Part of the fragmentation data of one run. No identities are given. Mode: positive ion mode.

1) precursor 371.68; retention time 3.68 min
Weak: 173.54 / 285.29 / 281.76 / 327.40
Strong: 129.18 / 147.21 / 101.16 / 111.15 / 173.55 / 71.16

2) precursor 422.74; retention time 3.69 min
Weak: 71.16 / 173.54 / 167.20 / 127.24 / 124.74 / 178.23 / 236.99 / 74.48 / 220.27
Strong: 149.17

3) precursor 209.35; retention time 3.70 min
Weak: 168.14 / 173.54 / 158.15 / 127.10 / 57.13
Strong: 59.11 / 209.36 / 85.04 / 103.18 / 89.15

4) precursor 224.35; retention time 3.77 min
Weak: 121.18 / 79.13 / 73.01
Strong: 114.08 / 224.35 / 160.13 / 132.11 / 93.16 / 142.10 / 165.22

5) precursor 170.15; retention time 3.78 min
Weak: 138.12 / 97.06 / 147.13 / 93.15 / 170.15
Strong: 115.09 / 129.08 / 55.99 / 170.26 / 147.11

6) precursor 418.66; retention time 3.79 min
Weak: 173.54 / 147.21 / 101.16
Strong: 149.17 / 71.16 / 201.31 / 401.61 / 85.19 / 129.18 / 111.15

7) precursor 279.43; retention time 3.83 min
Weak: 279.49 / 220.28 / 167.26 / 57.13 / 173.54 / 166.25
Strong: 279.37 / 219.27 / 149.17

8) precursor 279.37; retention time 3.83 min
Weak: 62.37 / 148.09 / 79.67
Strong: 220.28 / 149.17 / 219.27 / 150.18 / 173.54 / 202.25 / 57.13

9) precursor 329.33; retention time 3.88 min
Weak: 265.14 / 175.17 / 209.09 / 173.54 / 227.12 / 237.11 / 177.16 / 329.52
Strong: 99.08

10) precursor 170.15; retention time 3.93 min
Weak: 170.26 / 138.12 / 97.06 / 147.13
Strong: 115.09 / 129.08 / 55.99 / 147.11

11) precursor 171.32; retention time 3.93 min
Weak: 131.10 / 149.12 / 57.13 / 97.10 / 108.06
Strong: 171.32 / 72.12 / 89.16 / 55.11 / 83.17

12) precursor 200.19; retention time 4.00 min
Weak: 159.12 / 154.11 / 177.15 / 138.12 / 126.09 / 91.04 / 73.01
Strong: 115.09 / 55.99 / 136.08

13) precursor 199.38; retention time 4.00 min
Weak: 100.17 / 108.06 / 173.54
Strong: 115.09 / 74.17 / 55.99 / 136.08 / 97.06 / 159.12 / 199.38

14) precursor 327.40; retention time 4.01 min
Weak: 265.14 / 175.17 / 209.09 / 173.54 / 237.11 / 177.16 / 234.27
Strong: 99.08 / 74.17

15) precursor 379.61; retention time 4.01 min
Weak: 251.34 / 233.31 / 71.16 / 105.14
Strong: 250.33 / 232.31

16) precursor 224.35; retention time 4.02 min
Weak: 165.22 / 132.10 / 121.18 / 79.13 / 57.00
Strong: 114.08 / 224.35 / 142.10 / 93.16 / 160.13

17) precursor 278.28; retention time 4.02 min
Weak: 146.84 / 178.63 / 189.58
Strong: 220.28 / 149.17 / 150.18 / 219.27 / 173.54 / 202.25 / 146.85

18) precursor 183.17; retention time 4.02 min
Weak: 73.01 / 119.09 / 57.00 / 91.04 / 155.14 / 142.10 / 173.55
Strong: 114.08 / 132.10 / 160.13

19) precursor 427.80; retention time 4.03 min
Weak: 146.85 / 287.51 / 146.84
Strong: 129.18 / 71.16 / 85.19 / 111.15 / 147.21 / 101.16 / 269.48

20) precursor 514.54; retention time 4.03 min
Weak: 260.27 / 108.15 / 159.17
Strong: 258.27 / 156.17 / 256.27 / 257.28 / 259.28 / 158.16 / 157.17

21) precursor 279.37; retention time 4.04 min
Weak: 201.25 / 279.49 / 173.54 / 279.28 / 167.26 / 57.13 / 166.25
Strong: 279.37 / 219.27 / 149.17

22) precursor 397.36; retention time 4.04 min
Weak: 357.30 / 246.22 / 156.17
Strong: 356.30 / 264.25 / 312.27 / 328.28 / 140.16 / 173.12 / 131.19

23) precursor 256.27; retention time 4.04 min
Weak: 101.12 / 110.17
Strong: 156.17 / 108.15 / 92.14 / 256.27

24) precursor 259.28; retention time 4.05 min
Weak: 111.17
Strong: 159.17 / 157.17 / 158.16 / 109.16 / 259.28 / 93.15 / 108.15 / 156.17 / 92.14

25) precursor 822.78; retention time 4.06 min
Weak: 249.23 / 173.54 / 565.51 / 566.52 / 405.40 / 412.35
Strong: 567.52 / 568.52 / 411.35 / 313.26

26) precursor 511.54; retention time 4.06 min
Weak: 108.15 / 259.28 / 157.17 / 92.14
Strong: 256.27 / 258.27 / 156.17 / 257.28 / 158.16

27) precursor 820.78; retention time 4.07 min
Weak: 403.40 / 450.40 / 409.35 / 467.42 / 140.15 / 328.28 / 173.55
Strong: 565.51 / 566.52 / 449.39

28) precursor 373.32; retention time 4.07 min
Weak: 263.24 / 355.29
Strong: 156.17 / 164.20 / 309.29 / 247.23 / 108.15 / 92.14 / 345.30 / 373.32

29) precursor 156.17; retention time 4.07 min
Weak: 80.13 / 156.17 / 120.17 / 156.24
Strong: 92.14 / 108.15 / 65.10 / 110.17

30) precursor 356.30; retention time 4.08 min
Strong: 264.25 / 140.16 / 131.19 / 312.26 / 191.15 / 328.28 / 173.12 / 356.30 / 100.21 / 346.30

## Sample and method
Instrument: Orbitrap ID-X
Method: Orbitrap ID-X, positive mode, MS2
Run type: pooled QC
Title: DOM Interlab-LCMS 2021 - lab13
